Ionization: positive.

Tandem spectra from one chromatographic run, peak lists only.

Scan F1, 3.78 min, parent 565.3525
mz_array: [133.031, 147.114, 155.103, 167.069, 220.103, 223.130, 267.165, 291.158, 309.168, 323.092, 335.186, 351.183, 355.116, 356.122, 535.300, 545.285, 545.346, 562.316, 563.223, 563.287, 563.349, 565.356]
intensity_array: [11, 10, 11, 15, 9, 9, 9, 9, 11, 24, 18, 10, 16, 9, 9, 13, 9, 10, 10, 37, 37, 100]

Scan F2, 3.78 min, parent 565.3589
mz_array: [125.088, 133.088, 137.061, 153.062, 163.075, 181.083, 191.068, 227.128, 251.075, 293.174, 295.093, 325.143, 339.174, 355.116, 356.117, 385.126, 562.305, 563.184, 563.289, 563.316, 563.347, 565.354]
intensity_array: [9, 13, 10, 9, 8, 8, 9, 9, 8, 10, 9, 8, 8, 21, 8, 15, 9, 9, 41, 32, 44, 100]

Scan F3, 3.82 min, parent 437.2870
mz_array: [123.080, 151.078, 155.106, 157.102, 181.095, 195.102, 209.084, 226.152, 233.114, 236.118, 249.147, 275.142, 281.135, 323.183, 377.238, 378.233, 387.203, 392.133, 417.248, 435.234, 435.270, 437.285]
intensity_array: [7, 6, 9, 6, 6, 6, 6, 5, 5, 5, 8, 6, 5, 5, 5, 5, 5, 6, 9, 62, 75, 100]

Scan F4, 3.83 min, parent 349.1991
mz_array: [109.100, 119.089, 124.117, 145.100, 157.103, 173.100, 183.103, 187.144, 190.100, 218.129, 219.103, 247.084, 249.115, 267.111, 275.125, 289.147, 291.156, 311.223, 329.171, 333.287, 347.182, 349.197]
intensity_array: [7, 3, 4, 5, 4, 5, 7, 4, 3, 4, 4, 5, 4, 3, 4, 5, 7, 5, 4, 4, 12, 100]

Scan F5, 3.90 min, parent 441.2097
mz_array: [117.091, 119.081, 123.041, 127.109, 131.068, 175.132, 183.100, 197.075, 205.116, 207.103, 233.172, 251.182, 267.117, 296.143, 421.217, 425.312, 426.316, 427.317, 438.273, 438.294, 439.232, 441.210]
intensity_array: [8, 2, 2, 3, 6, 9, 2, 2, 2, 2, 6, 2, 3, 2, 2, 19, 5, 2, 2, 3, 9, 100]

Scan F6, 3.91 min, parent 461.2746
mz_array: [135.085, 155.109, 201.047, 209.131, 227.127, 260.049, 263.156, 291.195, 319.196, 325.109, 329.180, 343.200, 349.198, 368.125, 389.255, 426.267, 427.268, 441.196, 443.246, 445.239, 459.243, 459.315]
intensity_array: [23, 29, 21, 20, 26, 23, 23, 23, 23, 23, 26, 23, 28, 30, 100, 28, 42, 27, 29, 21, 63, 21]

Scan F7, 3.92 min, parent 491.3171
mz_array: [95.049, 123.041, 135.081, 139.077, 141.089, 153.090, 162.134, 177.112, 183.103, 190.082, 191.111, 221.109, 225.111, 235.124, 239.069, 265.143, 333.171, 457.178, 474.258, 475.258, 489.246, 491.316]
intensity_array: [3, 4, 5, 4, 4, 4, 4, 4, 4, 4, 4, 4, 5, 4, 5, 4, 4, 4, 4, 4, 26, 100]

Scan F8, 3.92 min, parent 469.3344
mz_array: [96.088, 117.091, 125.056, 125.092, 131.088, 139.081, 151.111, 175.132, 177.053, 181.092, 201.083, 217.080, 251.122, 285.017, 291.154, 316.173, 363.196, 431.251, 449.248, 466.239, 467.187, 467.261]
intensity_array: [11, 16, 11, 11, 11, 9, 10, 14, 11, 12, 12, 10, 32, 11, 12, 10, 10, 10, 14, 13, 10, 100]

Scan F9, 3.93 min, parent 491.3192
mz_array: [125.098, 134.111, 135.078, 139.111, 143.105, 155.110, 211.107, 237.147, 287.062, 293.139, 305.125, 305.161, 331.152, 335.188, 392.175, 411.190, 470.276, 471.277, 473.252, 475.268, 489.247, 491.318]
intensity_array: [3, 3, 4, 3, 3, 5, 7, 3, 3, 5, 3, 3, 3, 5, 3, 3, 3, 4, 4, 4, 19, 100]

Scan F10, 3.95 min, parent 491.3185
mz_array: [95.077, 119.082, 138.067, 142.020, 167.109, 175.113, 209.100, 215.142, 227.130, 263.159, 335.183, 336.180, 377.199, 377.235, 391.210, 457.177, 473.252, 475.273, 476.320, 488.874, 489.249, 491.318]
intensity_array: [2, 2, 3, 2, 4, 2, 2, 2, 5, 2, 2, 2, 2, 2, 2, 3, 4, 2, 2, 2, 12, 100]

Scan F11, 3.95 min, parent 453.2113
mz_array: [117.090, 141.090, 165.089, 181.085, 201.154, 207.099, 215.038, 227.126, 235.091, 251.122, 291.156, 308.199, 309.166, 310.166, 335.186, 393.216, 415.246, 433.264, 437.247, 450.254, 451.267, 453.210]
intensity_array: [3, 3, 4, 3, 4, 6, 3, 3, 4, 16, 15, 3, 18, 5, 16, 3, 5, 5, 3, 9, 100, 84]

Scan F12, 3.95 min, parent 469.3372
mz_array: [105.069, 111.043, 117.090, 143.109, 147.072, 167.073, 168.134, 175.140, 183.100, 229.036, 251.125, 253.129, 277.217, 341.178, 376.166, 392.212, 409.214, 431.195, 453.262, 466.201, 467.262, 469.336]
intensity_array: [12, 16, 37, 19, 12, 11, 13, 29, 12, 12, 33, 15, 10, 10, 14, 11, 14, 12, 11, 13, 100, 18]

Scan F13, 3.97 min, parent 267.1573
mz_array: [81.065, 99.046, 131.088, 150.134, 151.109, 152.106, 168.078, 171.118, 173.129, 181.101, 206.150, 209.116, 213.127, 221.097, 231.031, 231.105, 247.112, 249.148, 251.159, 257.068, 265.050, 267.158]
intensity_array: [7, 9, 11, 8, 16, 9, 8, 7, 8, 11, 8, 7, 7, 8, 7, 7, 12, 12, 8, 7, 7, 100]

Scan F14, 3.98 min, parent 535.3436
mz_array: [107.085, 125.094, 137.057, 143.106, 177.083, 183.101, 233.114, 265.140, 293.166, 309.170, 319.197, 333.208, 335.183, 337.161, 393.191, 393.235, 401.224, 517.307, 519.342, 533.275, 533.314, 535.343]
intensity_array: [3, 3, 3, 3, 3, 4, 3, 3, 4, 3, 4, 4, 4, 3, 3, 3, 4, 4, 4, 21, 31, 100]

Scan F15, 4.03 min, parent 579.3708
mz_array: [133.075, 162.063, 173.126, 181.125, 191.104, 267.179, 279.162, 317.187, 319.081, 333.202, 337.241, 381.227, 439.272, 521.308, 541.330, 559.268, 559.354, 561.330, 563.258, 576.271, 577.333, 579.367]
intensity_array: [3, 4, 4, 4, 4, 3, 5, 3, 4, 3, 4, 5, 3, 4, 3, 4, 3, 4, 3, 4, 31, 100]

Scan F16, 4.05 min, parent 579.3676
mz_array: [99.046, 149.079, 167.068, 179.106, 193.117, 205.116, 207.141, 209.115, 211.140, 235.143, 267.159, 268.133, 371.105, 403.246, 445.267, 463.264, 559.310, 560.318, 576.330, 577.260, 577.333, 579.365]
intensity_array: [3, 3, 4, 3, 3, 3, 5, 3, 3, 3, 4, 3, 3, 3, 3, 4, 3, 3, 5, 7, 38, 100]

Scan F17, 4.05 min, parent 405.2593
mz_array: [93.068, 107.087, 125.096, 151.118, 153.094, 171.098, 189.113, 193.121, 217.142, 227.124, 228.131, 245.141, 246.144, 300.141, 349.192, 369.229, 370.241, 387.239, 388.244, 403.217, 403.266, 405.255]
intensity_array: [4, 6, 24, 4, 7, 13, 7, 5, 18, 24, 5, 21, 8, 4, 5, 17, 7, 100, 8, 15, 9, 8]

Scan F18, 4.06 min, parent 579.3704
mz_array: [125.060, 167.109, 188.101, 215.143, 219.069, 279.156, 289.107, 301.094, 325.199, 333.168, 335.179, 336.188, 343.151, 379.240, 393.229, 541.336, 545.347, 559.323, 561.279, 561.337, 576.323, 577.329]
intensity_array: [7, 10, 7, 8, 9, 9, 7, 9, 8, 9, 10, 9, 8, 7, 9, 11, 8, 10, 7, 11, 20, 100]

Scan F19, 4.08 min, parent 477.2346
mz_array: [93.063, 95.046, 119.088, 125.094, 153.088, 163.072, 163.115, 184.074, 229.038, 235.080, 245.136, 253.147, 254.098, 291.206, 331.235, 340.207, 419.199, 461.255, 468.917, 474.253, 475.224, 475.267]
intensity_array: [14, 9, 10, 15, 9, 18, 12, 17, 11, 11, 10, 11, 11, 11, 9, 10, 10, 10, 13, 11, 20, 100]

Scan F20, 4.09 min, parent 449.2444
mz_array: [109.066, 143.049, 153.091, 155.072, 175.111, 179.108, 193.124, 193.157, 217.149, 235.094, 331.149, 333.162, 389.147, 389.190, 401.134, 411.267, 429.240, 431.242, 433.261, 433.296, 447.238, 447.317]
intensity_array: [18, 11, 15, 16, 19, 25, 13, 20, 15, 16, 13, 20, 12, 12, 13, 11, 16, 11, 13, 11, 100, 19]

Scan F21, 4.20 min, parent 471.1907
mz_array: [113.061, 157.088, 159.997, 169.119, 183.100, 187.132, 197.130, 225.106, 227.065, 232.125, 239.131, 249.111, 301.096, 319.105, 411.177, 451.262, 452.469, 455.241, 468.230, 468.260, 469.251, 471.189]
intensity_array: [11, 10, 10, 9, 10, 12, 8, 12, 14, 9, 10, 9, 10, 16, 8, 10, 9, 23, 17, 15, 22, 100]

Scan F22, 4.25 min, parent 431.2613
mz_array: [109.067, 127.109, 133.066, 144.081, 161.136, 167.079, 177.090, 184.075, 191.073, 221.146, 227.088, 227.124, 233.113, 245.142, 335.187, 375.239, 377.271, 395.254, 405.175, 413.235, 415.227, 431.261]
intensity_array: [4, 3, 3, 3, 7, 7, 4, 4, 3, 5, 4, 6, 5, 6, 3, 5, 5, 4, 3, 3, 8, 100]

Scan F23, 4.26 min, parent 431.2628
mz_array: [99.082, 123.080, 133.062, 135.075, 136.078, 143.111, 167.114, 182.098, 187.151, 189.112, 189.137, 211.130, 245.141, 291.156, 296.135, 312.177, 313.145, 356.130, 389.233, 414.190, 429.228, 431.261]
intensity_array: [3, 3, 4, 3, 3, 3, 4, 2, 3, 3, 2, 3, 4, 5, 2, 3, 3, 2, 4, 3, 8, 100]

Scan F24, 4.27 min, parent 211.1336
mz_array: [81.031, 81.071, 83.048, 83.085, 93.068, 97.101, 107.083, 108.085, 111.046, 111.079, 135.072, 135.121, 141.086, 147.988, 151.074, 152.122, 165.128, 192.093, 193.112, 193.137, 194.129, 211.130]
intensity_array: [9, 6, 11, 8, 7, 7, 9, 7, 14, 6, 8, 8, 6, 5, 6, 7, 7, 7, 13, 14, 8, 100]

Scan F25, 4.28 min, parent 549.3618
mz_array: [111.079, 125.096, 153.056, 187.116, 193.116, 233.110, 281.138, 291.158, 293.172, 335.183, 359.157, 377.233, 386.215, 421.224, 433.271, 466.252, 529.327, 533.293, 544.558, 547.282, 547.353, 549.359]
intensity_array: [3, 6, 3, 3, 6, 4, 3, 6, 3, 3, 3, 3, 2, 3, 3, 2, 3, 3, 2, 13, 13, 100]

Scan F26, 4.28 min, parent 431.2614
mz_array: [105.069, 107.085, 109.063, 151.106, 182.092, 224.112, 227.083, 227.130, 237.132, 243.124, 245.141, 263.123, 273.101, 289.035, 319.162, 340.158, 359.202, 395.281, 411.260, 415.229, 429.230, 431.259]
intensity_array: [3, 5, 3, 4, 3, 4, 4, 4, 4, 5, 9, 4, 3, 3, 4, 4, 4, 4, 6, 8, 5, 100]

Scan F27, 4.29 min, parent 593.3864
mz_array: [83.047, 95.049, 109.062, 175.095, 227.129, 235.124, 245.136, 267.155, 267.178, 308.189, 335.181, 375.210, 381.220, 435.242, 573.380, 575.317, 576.340, 590.249, 590.307, 590.407, 591.310, 593.385]
intensity_array: [3, 3, 3, 3, 4, 3, 3, 5, 6, 3, 3, 3, 3, 4, 3, 3, 4, 3, 6, 3, 29, 100]

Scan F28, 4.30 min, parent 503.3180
mz_array: [95.044, 97.065, 99.041, 119.083, 125.095, 137.098, 156.101, 171.117, 181.047, 200.127, 207.078, 215.146, 227.129, 251.129, 285.163, 329.168, 371.203, 485.264, 489.287, 500.259, 501.290, 503.314]
intensity_array: [7, 7, 7, 6, 10, 7, 6, 6, 6, 5, 6, 7, 6, 6, 5, 7, 6, 6, 8, 8, 14, 100]

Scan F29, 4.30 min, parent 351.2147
mz_array: [113.062, 127.074, 149.089, 196.057, 199.156, 205.105, 210.122, 226.171, 250.163, 269.107, 272.112, 299.110, 308.209, 331.673, 333.186, 333.239, 334.199, 335.080, 342.658, 349.163, 349.196, 351.213]
intensity_array: [3, 3, 7, 3, 4, 3, 4, 4, 3, 3, 4, 4, 3, 4, 3, 3, 3, 3, 3, 5, 29, 100]

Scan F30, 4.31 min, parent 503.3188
mz_array: [99.043, 101.060, 125.095, 167.137, 191.111, 203.114, 239.123, 251.126, 261.128, 283.157, 303.191, 307.153, 313.169, 319.174, 331.196, 345.129, 412.308, 418.692, 429.289, 500.270, 501.283, 503.318]
intensity_array: [5, 3, 4, 3, 3, 4, 4, 4, 4, 4, 4, 4, 3, 3, 4, 4, 3, 3, 4, 4, 21, 100]

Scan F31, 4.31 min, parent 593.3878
mz_array: [125.093, 167.074, 195.098, 207.130, 263.111, 267.119, 299.152, 309.178, 333.213, 335.188, 351.185, 379.206, 380.250, 435.222, 475.228, 477.304, 533.269, 539.286, 564.346, 575.363, 591.312, 593.386]
intensity_array: [6, 7, 7, 7, 6, 6, 6, 6, 6, 13, 7, 14, 6, 8, 6, 6, 6, 6, 6, 6, 46, 100]

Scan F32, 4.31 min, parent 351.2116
mz_array: [97.099, 123.121, 126.120, 137.096, 148.005, 167.120, 183.109, 192.136, 193.105, 217.037, 238.046, 247.180, 274.131, 285.182, 289.114, 304.269, 307.191, 332.194, 333.203, 349.199, 349.251, 351.213]
intensity_array: [4, 4, 4, 4, 4, 4, 4, 4, 5, 4, 4, 4, 4, 4, 4, 4, 4, 6, 5, 20, 4, 100]

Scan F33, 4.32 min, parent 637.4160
mz_array: [193.120, 207.138, 240.107, 247.117, 291.179, 309.162, 325.161, 335.189, 351.216, 367.163, 367.207, 393.234, 395.207, 429.205, 433.023, 515.351, 519.296, 539.268, 634.313, 634.356, 635.372, 637.415]
intensity_array: [4, 8, 4, 4, 4, 4, 5, 5, 4, 4, 4, 4, 4, 5, 4, 4, 7, 4, 5, 5, 31, 100]

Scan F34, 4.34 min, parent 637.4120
mz_array: [125.091, 183.074, 227.132, 251.124, 319.193, 333.197, 335.193, 351.211, 365.211, 369.180, 377.226, 391.246, 393.237, 435.249, 467.243, 493.282, 535.254, 634.328, 634.371, 635.311, 635.380, 637.410]
intensity_array: [8, 7, 12, 9, 8, 7, 13, 9, 8, 7, 8, 11, 9, 8, 10, 10, 8, 15, 18, 17, 81, 100]

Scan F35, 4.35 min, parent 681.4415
mz_array: [127.079, 167.103, 179.065, 242.106, 266.096, 311.139, 323.138, 331.178, 335.187, 349.198, 351.223, 381.155, 391.211, 415.207, 460.695, 642.400, 677.382, 678.350, 678.389, 679.363, 679.408, 681.435]
intensity_array: [5, 6, 5, 6, 6, 5, 6, 7, 9, 8, 6, 8, 7, 8, 7, 6, 7, 11, 15, 29, 22, 100]

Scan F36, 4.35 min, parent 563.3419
mz_array: [125.066, 135.079, 141.056, 187.095, 189.121, 209.142, 253.145, 307.139, 336.063, 339.179, 349.234, 359.246, 377.189, 387.237, 449.253, 449.298, 509.275, 525.315, 560.345, 561.257, 561.302, 561.338]
intensity_array: [17, 12, 10, 10, 14, 11, 10, 12, 11, 11, 11, 15, 11, 23, 11, 10, 11, 11, 11, 37, 52, 100]

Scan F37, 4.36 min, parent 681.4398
mz_array: [151.111, 156.008, 184.066, 234.110, 309.168, 333.169, 336.156, 349.209, 351.216, 355.249, 365.137, 391.212, 393.231, 401.234, 429.189, 439.212, 563.178, 661.428, 678.390, 679.366, 679.400, 681.435]
intensity_array: [7, 6, 7, 8, 7, 9, 8, 9, 7, 11, 6, 7, 8, 6, 6, 6, 6, 10, 22, 29, 32, 100]

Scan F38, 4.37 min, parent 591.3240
mz_array: [97.063, 123.079, 143.104, 191.103, 227.127, 333.202, 337.129, 351.176, 377.191, 401.222, 415.231, 457.252, 471.267, 518.300, 553.344, 556.310, 573.329, 575.305, 588.324, 589.306, 589.354, 591.316]
intensity_array: [24, 13, 20, 15, 34, 16, 13, 13, 16, 17, 15, 17, 13, 14, 14, 13, 17, 17, 29, 60, 29, 100]

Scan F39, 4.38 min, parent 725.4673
mz_array: [111.080, 139.114, 169.088, 223.145, 279.087, 321.198, 341.162, 347.118, 376.188, 427.245, 470.264, 481.176, 550.329, 580.287, 690.421, 721.436, 722.416, 722.451, 723.359, 723.405, 723.456, 725.467]
intensity_array: [10, 10, 16, 8, 12, 9, 10, 8, 9, 8, 9, 8, 9, 9, 9, 9, 10, 15, 27, 25, 15, 100]

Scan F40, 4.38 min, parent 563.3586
mz_array: [83.086, 99.041, 133.099, 135.066, 167.069, 199.149, 249.145, 293.132, 295.021, 323.148, 327.686, 347.135, 379.183, 387.245, 388.242, 418.232, 419.227, 507.291, 509.353, 560.306, 561.338, 563.351]
intensity_array: [6, 8, 6, 6, 5, 5, 8, 5, 7, 6, 5, 5, 5, 9, 5, 5, 6, 7, 5, 11, 63, 100]

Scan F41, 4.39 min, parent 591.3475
mz_array: [125.095, 143.103, 165.088, 191.105, 201.126, 231.127, 245.139, 277.125, 317.165, 369.229, 375.174, 387.240, 399.216, 415.226, 476.243, 553.293, 553.347, 555.321, 571.372, 575.322, 589.301, 589.365]
intensity_array: [26, 21, 22, 31, 21, 23, 38, 21, 26, 22, 20, 31, 24, 22, 32, 29, 20, 22, 32, 21, 100, 36]

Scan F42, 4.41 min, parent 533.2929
mz_array: [111.079, 205.125, 213.112, 215.138, 227.130, 334.160, 336.188, 373.184, 373.239, 379.205, 393.238, 417.256, 419.246, 434.225, 457.287, 477.280, 515.279, 515.301, 517.253, 517.313, 531.254, 531.295]
intensity_array: [27, 16, 16, 16, 31, 16, 18, 26, 32, 21, 20, 16, 32, 17, 17, 20, 21, 25, 22, 29, 50, 100]

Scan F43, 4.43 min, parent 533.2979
mz_array: [125.090, 157.093, 163.075, 227.127, 235.135, 289.158, 356.233, 359.179, 373.183, 374.193, 375.161, 387.207, 391.168, 417.266, 419.243, 420.233, 477.271, 495.326, 501.695, 515.278, 531.272, 533.304]
intensity_array: [8, 9, 8, 15, 9, 8, 9, 8, 9, 8, 10, 8, 10, 8, 15, 8, 8, 11, 8, 17, 32, 100]

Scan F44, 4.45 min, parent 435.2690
mz_array: [153.094, 183.102, 189.113, 191.105, 193.104, 227.127, 245.145, 259.170, 261.147, 295.083, 319.181, 335.182, 337.193, 399.243, 401.232, 415.254, 417.249, 419.243, 432.242, 433.258, 433.307, 435.273]
intensity_array: [3, 2, 2, 1, 1, 3, 1, 5, 1, 2, 2, 2, 2, 3, 1, 1, 2, 1, 1, 23, 2, 100]

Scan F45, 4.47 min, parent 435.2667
mz_array: [135.079, 143.069, 159.105, 205.120, 207.137, 227.127, 229.138, 245.137, 250.170, 259.172, 293.167, 307.073, 317.171, 335.194, 341.216, 372.164, 393.218, 415.294, 417.241, 417.271, 433.253, 435.272]
intensity_array: [2, 2, 2, 2, 2, 2, 3, 3, 2, 8, 2, 2, 2, 2, 2, 3, 2, 3, 3, 4, 27, 100]

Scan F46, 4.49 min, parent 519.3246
mz_array: [83.083, 99.078, 165.127, 275.138, 311.187, 341.188, 344.146, 355.219, 359.209, 373.219, 375.178, 387.233, 399.115, 401.223, 420.699, 499.261, 501.334, 503.328, 505.318, 516.302, 517.283, 519.326]
intensity_array: [10, 7, 7, 7, 7, 13, 6, 7, 8, 11, 6, 8, 7, 8, 8, 10, 11, 9, 12, 7, 70, 100]

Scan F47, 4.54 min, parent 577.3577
mz_array: [132.069, 141.094, 143.098, 157.102, 165.086, 177.127, 207.140, 209.152, 211.134, 213.115, 235.130, 349.165, 433.263, 463.261, 505.331, 516.318, 519.288, 521.326, 557.349, 574.308, 575.316, 577.350]
intensity_array: [10, 7, 7, 7, 8, 7, 7, 12, 9, 14, 7, 8, 8, 16, 26, 7, 7, 8, 7, 11, 78, 100]

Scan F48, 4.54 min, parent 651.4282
mz_array: [107.083, 125.043, 139.075, 153.093, 167.110, 181.094, 185.115, 213.115, 351.218, 375.178, 401.224, 405.215, 409.211, 508.215, 597.326, 613.334, 631.328, 648.337, 648.374, 648.495, 649.356, 651.429]
intensity_array: [5, 5, 6, 7, 13, 8, 5, 6, 5, 6, 6, 7, 6, 5, 5, 5, 7, 9, 15, 5, 32, 100]

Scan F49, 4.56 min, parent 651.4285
mz_array: [227.136, 228.128, 245.149, 311.144, 319.184, 347.177, 349.190, 355.218, 421.191, 431.201, 443.227, 449.237, 475.245, 499.319, 615.378, 617.367, 648.308, 648.354, 649.325, 649.358, 649.429, 651.429]
intensity_array: [4, 5, 3, 3, 3, 3, 4, 3, 3, 3, 3, 3, 3, 3, 4, 4, 5, 6, 13, 14, 5, 100]

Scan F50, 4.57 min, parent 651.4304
mz_array: [81.071, 97.062, 148.956, 164.077, 179.111, 193.121, 227.129, 251.125, 315.180, 335.186, 349.193, 365.185, 377.225, 380.216, 387.176, 391.211, 431.241, 445.235, 648.321, 648.380, 649.347, 651.429]
intensity_array: [4, 6, 3, 3, 4, 5, 4, 4, 3, 4, 4, 4, 3, 4, 4, 4, 3, 3, 3, 12, 12, 100]

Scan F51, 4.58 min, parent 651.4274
mz_array: [149.096, 167.096, 179.109, 245.065, 253.131, 332.159, 339.199, 349.206, 387.217, 393.223, 397.155, 435.249, 439.802, 449.263, 491.276, 544.372, 578.289, 648.347, 648.415, 649.319, 649.368, 651.432]
intensity_array: [6, 5, 4, 3, 4, 3, 3, 4, 4, 4, 4, 4, 3, 5, 3, 4, 4, 10, 5, 13, 19, 100]

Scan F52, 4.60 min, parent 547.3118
mz_array: [111.079, 125.093, 175.096, 189.114, 213.113, 227.130, 231.121, 245.139, 333.165, 355.210, 373.218, 387.204, 387.246, 415.233, 511.295, 529.299, 530.308, 531.308, 544.327, 545.277, 545.303, 545.351]
intensity_array: [21, 24, 17, 22, 42, 39, 19, 37, 19, 26, 50, 36, 31, 16, 52, 100, 18, 18, 15, 27, 38, 30]

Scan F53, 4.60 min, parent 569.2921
mz_array: [101.059, 171.116, 177.054, 209.108, 219.100, 223.134, 236.102, 245.145, 309.041, 343.206, 381.192, 382.173, 385.221, 395.202, 396.208, 438.150, 499.298, 550.303, 566.304, 566.371, 567.317, 569.294]
intensity_array: [5, 6, 8, 4, 6, 4, 4, 4, 4, 4, 14, 6, 4, 4, 4, 4, 4, 4, 6, 20, 23, 100]

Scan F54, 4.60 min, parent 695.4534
mz_array: [121.060, 187.109, 189.051, 189.106, 193.125, 199.082, 249.165, 263.088, 309.149, 309.169, 393.237, 441.269, 482.293, 525.650, 680.293, 691.355, 692.361, 692.412, 693.246, 693.345, 693.373, 695.453]
intensity_array: [5, 5, 4, 4, 5, 4, 4, 5, 4, 5, 4, 5, 5, 4, 4, 4, 9, 4, 5, 12, 14, 100]

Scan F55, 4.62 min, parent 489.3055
mz_array: [111.081, 149.096, 157.098, 185.088, 221.090, 223.094, 243.027, 245.184, 273.104, 300.117, 301.165, 301.199, 331.172, 348.190, 375.142, 430.284, 445.290, 469.328, 475.311, 487.270, 487.319, 489.304]
intensity_array: [4, 4, 4, 5, 3, 4, 4, 4, 4, 3, 6, 4, 5, 4, 4, 4, 4, 5, 4, 7, 7, 100]

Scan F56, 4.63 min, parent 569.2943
mz_array: [99.042, 107.089, 125.097, 133.098, 188.075, 207.149, 219.100, 227.129, 273.192, 305.178, 319.188, 322.153, 399.270, 409.185, 415.230, 500.284, 566.320, 566.357, 567.268, 567.313, 567.362, 569.292]
intensity_array: [6, 8, 15, 11, 6, 5, 6, 7, 6, 5, 7, 7, 5, 8, 5, 6, 11, 15, 11, 36, 9, 100]

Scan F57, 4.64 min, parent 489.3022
mz_array: [153.075, 165.085, 169.048, 170.124, 185.069, 198.123, 205.119, 243.137, 287.200, 313.110, 319.186, 382.150, 431.297, 468.327, 469.254, 469.294, 471.254, 471.358, 473.293, 486.297, 487.261, 489.299]
intensity_array: [3, 4, 3, 3, 3, 3, 5, 3, 3, 3, 3, 3, 3, 4, 3, 4, 3, 3, 3, 4, 8, 100]

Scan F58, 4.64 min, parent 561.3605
mz_array: [123.083, 151.110, 163.110, 189.112, 227.124, 231.127, 279.121, 373.212, 385.219, 387.130, 415.223, 447.267, 461.237, 503.292, 527.327, 541.315, 543.285, 545.399, 558.319, 558.998, 559.327, 561.358]
intensity_array: [7, 5, 5, 6, 7, 4, 4, 4, 4, 4, 4, 4, 5, 4, 5, 4, 6, 4, 5, 4, 39, 100]

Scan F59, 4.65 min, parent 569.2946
mz_array: [95.051, 119.084, 151.075, 155.107, 183.100, 251.125, 283.120, 289.147, 337.198, 353.232, 366.227, 381.192, 395.205, 401.207, 415.237, 531.354, 549.297, 553.313, 566.305, 566.373, 567.317, 569.290]
intensity_array: [9, 15, 7, 10, 7, 7, 7, 8, 7, 10, 9, 11, 10, 8, 12, 7, 10, 18, 27, 19, 49, 100]

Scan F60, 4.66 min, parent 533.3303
mz_array: [107.087, 184.072, 193.118, 209.119, 217.149, 227.129, 231.114, 245.133, 265.140, 355.207, 359.243, 373.210, 417.238, 475.257, 477.284, 495.312, 513.263, 515.303, 515.341, 518.328, 531.292, 531.338]
intensity_array: [28, 50, 33, 30, 30, 60, 28, 46, 27, 43, 31, 28, 28, 37, 66, 33, 40, 49, 35, 45, 100, 58]
